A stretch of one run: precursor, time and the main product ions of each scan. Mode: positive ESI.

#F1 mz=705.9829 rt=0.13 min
602.0245   15%, 622.0315   6%, 643.8950   5%, 644.0115   100%, 645.0165   12%, 705.9797   34%

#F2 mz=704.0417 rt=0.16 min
582.0133   6%, 602.0197   15%, 622.0292   5%, 643.9133   5%, 644.0109   100%, 644.9655   7%, 645.0134   19%

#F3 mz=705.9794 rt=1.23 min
602.0251   11%, 622.0146   5%, 644.0093   100%, 645.0109   10%, 646.0206   5%, 705.9814   34%

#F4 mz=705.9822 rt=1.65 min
602.0256   22%, 622.0480   6%, 643.9358   5%, 644.0085   100%, 645.0140   18%, 685.9897   7%, 705.9760   40%

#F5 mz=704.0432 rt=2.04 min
602.0198   13%, 644.0115   100%, 645.0085   10%

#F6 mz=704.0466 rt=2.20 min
602.0216   13%, 644.0144   100%, 645.0128   15%, 685.9655   5%

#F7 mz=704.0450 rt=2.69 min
582.0158   4%, 602.0280   17%, 644.0111   100%, 645.0159   17%

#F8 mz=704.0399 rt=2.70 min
602.0208   18%, 603.0287   5%, 643.9480   9%, 644.0101   100%, 645.0131   27%, 685.9720   5%

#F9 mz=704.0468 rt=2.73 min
602.0230   16%, 622.0425   4%, 644.0112   100%, 645.0139   15%

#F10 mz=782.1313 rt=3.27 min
144.0815   100%, 145.0843   16%, 161.1084   23%, 622.0302   20%

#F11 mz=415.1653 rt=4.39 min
107.0491   17%, 122.0975   25%, 126.0892   8%, 156.0744   9%, 159.0893   6%, 164.1070   5%, 180.1050   6%, 181.1073   6%
182.1176   100%, 183.1198   15%, 227.0597   17%, 228.0630   6%, 245.0704   58%, 246.0760   7%, 247.1809   25%, 263.0807   44%
264.0856   7%, 288.1615   9%, 307.2034   24%, 308.2101   7%, 413.2536   20%

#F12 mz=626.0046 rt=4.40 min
541.0085   10%, 622.0303   15%, 623.0318   100%, 624.0352   17%

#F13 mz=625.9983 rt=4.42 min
541.0100   8%, 622.0291   19%, 623.0323   100%, 624.0330   16%

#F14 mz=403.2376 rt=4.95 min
131.0874   5%, 157.1014   5%, 159.1214   5%, 175.1126   5%, 195.1183   5%, 201.1302   7%, 227.1485   5%, 273.1516   7%
331.2096   100%, 332.2148   18%, 349.2171   9%, 367.2298   8%, 369.2442   7%, 385.2368   7%

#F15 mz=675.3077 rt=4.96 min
180.1022   61%, 181.1071   9%, 383.1280   100%, 384.1289   31%, 385.1280   6%, 470.2644   12%

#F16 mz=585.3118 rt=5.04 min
157.0616   100%, 158.0663   7%, 185.0424   5%, 194.0457   11%, 203.0510   6%, 227.1404   20%, 231.0310   5%, 249.0409   16%
319.1184   18%, 344.0778   5%, 369.0743   13%, 370.1651   6%, 387.0830   10%, 414.1540   8%, 439.1515   28%, 440.1557   7%
440.2428   5%, 457.1612   27%, 458.1637   6%, 509.2287   13%, 510.2323   4%, 527.2383   25%, 528.2428   7%

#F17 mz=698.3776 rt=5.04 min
157.0615   100%, 158.0644   7%, 194.0459   7%, 227.1397   37%, 228.1422   5%, 245.1501   6%, 319.1188   7%, 342.1519   7%
368.1866   5%, 369.0723   9%, 377.1907   19%, 377.6920   8%, 387.0824   5%, 414.1564   5%, 439.1507   37%, 440.1528   8%
457.1615   34%, 458.1645   7%, 509.2296   24%, 510.2317   6%, 527.2392   46%, 528.2422   12%

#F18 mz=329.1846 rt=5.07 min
133.0995   3%, 148.0760   8%, 157.0663   4%, 159.1192   4%, 173.1321   2%, 185.0382   3%, 194.0431   12%, 202.0857   2%
204.0988   5%, 213.0206   3%, 217.0431   5%, 219.0365   6%, 224.0461   3%, 231.0294   9%, 235.0531   19%, 237.0473   26%
249.0422   13%, 258.0692   2%, 260.0642   11%, 319.1193   3%, 327.2279   3%, 329.1846   100%

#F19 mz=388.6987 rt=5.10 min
97.0276   9%, 107.0878   6%, 133.1028   6%, 145.1042   6%, 157.0613   100%, 158.0655   11%, 159.1198   9%, 163.1170   9%
181.1254   6%, 197.1365   5%, 211.1494   8%, 220.0653   9%, 226.0848   6%, 227.1376   24%, 231.0310   10%, 238.0744   28%
249.0365   5%, 256.0864   20%, 257.0893   5%, 301.1563   12%, 317.0706   6%, 319.1077   5%, 329.1821   19%, 330.1847   6%
351.2314   7%, 353.2454   13%, 363.1638   13%, 381.1711   18%

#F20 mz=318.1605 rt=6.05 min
121.0880   8%, 137.0594   18%, 138.0933   8%, 180.1034   100%, 181.1059   7%, 188.0693   5%, 206.0479   22%, 224.0621   22%
240.0519   7%, 242.0701   43%, 243.0735   9%

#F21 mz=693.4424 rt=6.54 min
621.4166   11%, 693.4419   100%

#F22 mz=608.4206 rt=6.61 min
221.1560   4%, 337.2559   4%, 355.2656   7%, 357.2797   100%, 358.2821   25%, 359.2874   6%, 401.2574   5%, 401.7593   4%
402.2619   6%, 402.7684   6%, 410.2598   11%, 410.7601   6%, 411.2664   11%, 411.7668   5%, 429.2318   11%, 431.2465   9%
447.2432   34%, 448.2464   10%, 449.2597   31%, 450.2574   6%, 465.2551   13%, 467.2681   15%, 468.2689   4%

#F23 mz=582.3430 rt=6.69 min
146.0606   100%, 147.0649   9%, 174.0550   55%, 175.0581   8%, 192.0664   90%, 193.0704   13%, 245.1567   6%, 273.1917   5%
355.2166   5%, 355.2648   70%, 356.2677   25%, 431.2490   6%, 449.2617   7%, 467.2728   6%

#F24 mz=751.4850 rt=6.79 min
131.0701   4%, 449.2626   4%, 679.4597   6%, 680.4581   4%, 751.4822   100%

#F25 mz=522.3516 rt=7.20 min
104.1077   18%, 131.0706   9%, 184.0752   100%, 339.2948   5%, 522.3589   15%

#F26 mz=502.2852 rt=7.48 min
397.2432   8%, 415.2536   23%, 416.2585   8%, 433.2624   49%, 434.2639   17%, 451.2739   100%, 452.2809   25%, 453.2942   6%
469.2884   5%

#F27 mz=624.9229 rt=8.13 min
540.0059   10%, 622.0291   100%, 623.0318   16%

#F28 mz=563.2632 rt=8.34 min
504.2545   4%, 561.3253   2%, 561.3646   5%, 563.2653   100%

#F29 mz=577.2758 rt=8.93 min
445.2372   1%, 503.2426   1%, 504.2529   2%, 575.3840   1%, 577.2773   100%

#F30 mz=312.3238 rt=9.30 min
88.0751   23%, 310.3090   4%, 312.3240   100%

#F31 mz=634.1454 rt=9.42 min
169.0518   11%, 223.0616   27%, 224.0626   44%, 225.0566   15%, 226.0430   12%, 227.0346   11%, 285.0075   28%, 286.0075   15%
287.0020   18%, 299.0587   11%, 300.0587   25%, 301.0583   24%, 302.0583   12%, 303.0588   12%, 355.0685   22%, 356.0573   13%
357.0651   68%, 358.0670   39%, 359.0271   15%, 359.0618   23%, 360.0645   11%, 361.0209   16%, 372.0995   11%, 373.0940   25%
374.0965   17%, 432.0840   12%, 630.7416   13%, 634.1437   100%

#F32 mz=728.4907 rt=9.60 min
99.0807   3%, 117.0904   10%, 157.1194   3%, 175.1312   9%, 186.1205   4%, 233.1746   5%, 331.2035   3%, 371.2346   4%
389.2530   7%, 447.2890   12%, 448.2942   4%, 505.3287   8%, 563.3707   5%, 564.3725   5%, 621.3898   4%, 679.4521   4%
726.7900   4%, 728.4909   100%

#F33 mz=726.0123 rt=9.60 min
99.0804   24%, 115.0759   24%, 117.0890   100%, 137.1039   23%, 157.1033   27%, 157.1211   25%, 175.1300   68%, 186.1257   39%
311.2888   53%, 339.3182   62%, 389.2479   23%, 447.2883   80%, 505.3286   58%, 563.3660   27%, 621.4207   41%, 679.4452   24%

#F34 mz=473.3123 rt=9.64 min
249.0650   21%, 251.0491   5%, 305.1283   54%, 306.1270   5%, 361.1902   100%, 362.1928   24%, 417.2508   28%, 471.3273   7%
473.3119   8%

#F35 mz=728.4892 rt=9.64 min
101.0911   3%, 117.0893   10%, 157.1106   4%, 175.1298   5%, 186.1223   5%, 233.1728   4%, 339.3210   4%, 389.2458   9%
447.2879   9%, 505.3281   8%, 563.3665   9%, 621.4117   5%, 679.4547   6%, 726.6755   3%, 726.7789   4%, 728.4891   100%

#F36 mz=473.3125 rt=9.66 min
173.0332   5%, 184.8900   6%, 249.0647   12%, 251.0448   6%, 305.1269   45%, 306.1277   12%, 307.1040   11%, 361.1505   6%
361.1896   100%, 362.1939   36%, 363.1752   8%, 417.2525   17%, 418.2553   12%, 471.3231   10%, 473.3139   10%

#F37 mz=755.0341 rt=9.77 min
87.0427   17%, 99.0783   19%, 117.0901   100%, 133.0835   28%, 157.1042   19%, 157.1214   33%, 166.0899   15%, 175.1313   80%
186.1244   14%, 215.1466   24%, 233.1742   42%, 313.1931   22%, 389.2437   31%, 407.2980   14%, 447.2886   37%, 448.2895   17%
505.3243   36%, 506.3296   16%, 563.3732   38%, 621.3994   27%, 679.4412   27%, 698.4534   17%, 698.7792   14%, 737.4924   38%
738.4885   15%, 751.4779   20%

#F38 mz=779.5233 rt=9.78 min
87.0438   5%, 99.0803   7%, 117.0894   11%, 233.1715   5%, 447.2887   10%, 448.2864   5%, 505.3274   8%, 563.3776   6%
607.3868   5%, 722.1196   5%, 722.7917   6%, 776.1642   13%, 776.4967   33%, 776.8362   14%, 777.1548   10%, 779.5214   100%

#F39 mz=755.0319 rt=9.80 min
87.0451   20%, 115.0732   40%, 117.0901   100%, 133.0862   16%, 157.0997   45%, 157.1202   30%, 175.1309   58%, 184.0686   22%
186.1243   23%, 233.1715   25%, 255.1527   20%, 313.1950   29%, 331.2042   18%, 389.2487   38%, 447.2925   46%, 448.2906   15%
503.3138   17%, 505.3330   62%, 506.3338   15%, 563.3631   55%, 564.3778   23%, 621.4042   45%, 622.4103   18%, 679.4467   31%
680.4537   21%, 737.4897   40%, 752.1353   21%, 753.4912   18%

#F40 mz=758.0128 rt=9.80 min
81.0297   3%, 99.0804   3%, 117.0895   9%, 133.0862   3%, 157.1003   6%, 157.1212   3%, 175.1303   14%, 184.0717   3%
186.1230   8%, 215.1425   2%, 233.1709   6%, 313.1878   3%, 331.2078   3%, 371.2325   2%, 389.2427   7%, 447.2867   7%
448.2892   3%, 503.3161   2%, 505.3313   13%, 506.3333   5%, 563.3700   5%, 621.4073   6%, 622.4193   2%, 679.4421   6%
680.4613   3%, 737.4878   2%, 738.5072   3%, 758.0121   100%

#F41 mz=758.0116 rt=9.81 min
99.0806   4%, 117.0890   9%, 157.1005   5%, 157.1181   4%, 175.1309   7%, 184.0726   4%, 186.1218   6%, 215.1441   3%
233.1721   6%, 284.8100   2%, 313.1889   4%, 331.2037   3%, 389.2388   5%, 393.2248   2%, 447.2841   13%, 448.2834   3%
505.3262   14%, 506.3375   4%, 563.3675   8%, 564.3641   2%, 621.4055   6%, 622.4179   2%, 679.4574   7%, 680.4505   5%
732.1287   2%, 737.4965   4%, 756.5004   7%, 758.0115   100%

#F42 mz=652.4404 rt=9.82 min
87.0421   49%, 89.0590   34%, 99.0772   33%, 115.0729   35%, 117.0882   38%, 133.0834   44%, 175.1311   100%, 177.1111   53%
184.8869   33%, 371.2284   33%, 388.2338   29%, 433.2763   28%, 449.2655   32%, 563.3312   30%, 565.3525   33%, 649.4130   66%
649.7410   46%, 650.4273   35%

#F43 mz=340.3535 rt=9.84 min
88.0733   18%, 340.3535   100%

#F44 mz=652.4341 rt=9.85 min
87.0448   50%, 99.0782   32%, 103.0347   44%, 133.0847   46%, 175.1312   47%, 233.1689   43%, 371.2394   32%, 389.2457   52%
395.2451   33%, 433.2701   33%, 447.2810   44%, 463.2879   34%, 476.3033   42%, 505.3244   63%, 537.3195   41%, 563.3713   38%
649.4186   100%, 649.7469   39%

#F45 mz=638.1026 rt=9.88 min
89.0576   68%, 99.0774   43%, 115.0745   63%, 117.0907   100%, 133.0833   55%, 157.1015   37%, 157.1224   62%, 175.1308   57%
177.1142   45%, 233.1701   42%, 305.1561   51%, 311.2875   40%, 313.1968   45%, 363.1967   39%, 425.2490   43%, 447.2770   40%
505.3365   68%, 537.3236   48%, 621.4153   51%, 635.1404   45%, 635.4102   46%

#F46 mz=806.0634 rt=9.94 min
81.0292   39%, 87.0418   34%, 103.0741   22%, 115.0736   46%, 117.0899   100%, 157.1007   54%, 157.1175   40%, 175.1315   84%
184.0695   23%, 215.1600   23%, 233.1722   51%, 317.1922   24%, 389.2438   39%, 433.2736   37%, 447.2831   50%, 503.3124   25%
505.3312   28%, 549.3638   44%, 564.3597   22%, 607.3915   45%, 608.3920   25%, 621.4066   30%, 665.4318   47%, 679.4479   23%
723.4618   26%, 737.5014   33%, 782.5125   22%

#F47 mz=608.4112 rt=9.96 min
81.0317   31%, 117.0900   100%, 133.0838   32%, 157.1180   33%, 175.1306   43%, 284.8067   29%, 371.2328   35%, 389.2425   36%
447.2816   54%, 497.3050   37%, 505.3190   65%, 507.3119   33%, 563.3663   50%, 605.3932   48%

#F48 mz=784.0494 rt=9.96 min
108.0840   28%, 115.0741   15%, 117.0884   50%, 118.0920   11%, 157.1024   32%, 175.1299   40%, 186.1218   21%, 215.1407   15%
215.1658   12%, 233.1717   54%, 313.1942   10%, 331.2037   14%, 371.2303   12%, 389.2379   14%, 447.2871   48%, 448.2877   10%
505.3229   42%, 563.3696   44%, 621.4049   21%, 622.4040   13%, 679.3600   11%, 679.4501   28%, 737.4911   22%, 780.8381   70%
781.1675   100%, 781.5078   50%, 781.8350   26%, 782.1708   29%

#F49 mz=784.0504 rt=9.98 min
87.0426   14%, 99.0772   34%, 101.0938   17%, 108.0870   17%, 115.0729   25%, 117.0905   58%, 157.0998   38%, 157.1220   22%
175.1302   74%, 186.1226   18%, 215.1426   33%, 233.1701   36%, 244.1621   18%, 284.8108   13%, 371.2377   16%, 389.2493   42%
447.2856   41%, 505.3237   64%, 563.3672   40%, 564.3658   20%, 621.4106   37%, 679.4491   53%, 737.4902   35%, 780.8338   77%
781.1715   66%, 781.5054   100%, 781.8375   45%, 782.1697   18%

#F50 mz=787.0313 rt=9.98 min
99.0803   4%, 115.0733   2%, 117.0902   10%, 157.0982   4%, 157.1180   4%, 175.1301   7%, 176.1343   2%, 184.0722   3%
186.1237   5%, 233.1690   5%, 273.1862   2%, 284.8120   3%, 331.2067   2%, 389.2433   9%, 390.2479   2%, 447.2870   11%
448.2943   4%, 505.3247   9%, 506.3255   3%, 563.3688   8%, 564.3768   3%, 621.4048   9%, 622.4192   3%, 679.4508   9%
680.4587   3%, 737.4905   4%, 785.5117   7%, 787.0290   100%

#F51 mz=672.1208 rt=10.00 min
87.0426   48%, 99.0791   48%, 115.0713   44%, 117.0886   100%, 133.0841   63%, 157.1174   39%, 233.1723   47%, 347.2005   30%
361.2127   39%, 375.2318   36%, 377.2133   41%, 391.2245   37%, 405.2354   36%, 419.2614   43%, 446.2669   40%, 453.2867   52%
463.2861   32%, 521.3251   31%, 525.3288   34%, 535.3447   33%, 551.3337   32%, 593.3677   30%, 637.3950   43%, 667.4153   30%
668.7512   37%, 669.0917   48%, 669.4165   66%, 669.9273   30%

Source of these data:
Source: Rattus norvegicus
Mass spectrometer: impact
Preparation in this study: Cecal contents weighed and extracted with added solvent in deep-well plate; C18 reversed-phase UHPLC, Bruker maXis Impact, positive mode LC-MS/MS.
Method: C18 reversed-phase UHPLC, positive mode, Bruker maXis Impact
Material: cecal content
